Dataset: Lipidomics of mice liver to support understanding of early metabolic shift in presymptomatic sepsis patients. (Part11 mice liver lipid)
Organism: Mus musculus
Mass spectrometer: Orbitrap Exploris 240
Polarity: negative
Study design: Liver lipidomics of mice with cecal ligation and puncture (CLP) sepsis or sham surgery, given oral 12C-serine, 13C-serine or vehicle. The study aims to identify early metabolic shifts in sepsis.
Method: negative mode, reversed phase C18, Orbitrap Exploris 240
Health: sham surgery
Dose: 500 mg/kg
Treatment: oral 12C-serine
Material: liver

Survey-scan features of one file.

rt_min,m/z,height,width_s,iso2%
4.39,803.104,3.8e5,7,59
4.39,877.116,2.8e5,6,50
4.39,850.037,1.4e5,5,66
4.39,791.143,1.3e5,8,-
4.39,248.960,9.9e4,56,-
4.39,781.114,8.9e4,6,-
4.39,871.008,8.9e4,7,45
4.40,831.113,6.6e5,5,52
4.40,203.087,2.0e5,9,-
4.40,875.143,1.1e5,10,-
4.41,769.502,6.0e5,5,13
4.41,802.141,1.5e5,9,-
4.41,797.128,1.2e5,4,-
4.41,876.143,1.0e5,9,-
4.41,203.074,9.3e4,7,-
4.42,755.961,4.8e5,5,48
4.42,753.964,3.3e5,5,-
4.42,815.972,2.5e5,5,52
4.42,784.050,2.1e5,4,54
4.42,723.051,2.0e5,4,-
4.42,683.135,1.9e5,4,35
4.42,724.049,1.6e5,4,-
4.42,1189.250,1.5e5,3,-
4.42,780.044,1.5e5,5,44
4.42,201.071,1.3e5,4,-
4.42,718.995,1.3e5,4,92
4.42,799.103,1.2e5,3,-
4.42,786.999,1.2e5,6,66
4.42,818.066,1.0e5,9,101
4.42,855.503,1.0e5,5,-
4.42,1097.203,1.0e5,3,-
4.43,767.988,6.3e5,5,22
4.43,639.128,4.5e5,4,40
4.43,805.076,4.2e5,4,55
4.43,769.148,3.7e5,5,54
4.43,593.122,3.5e5,5,35
4.43,722.050,2.4e5,4,-
4.43,824.004,2.2e5,5,75
4.43,788.074,2.0e5,5,85
4.43,813.974,2.0e5,5,-
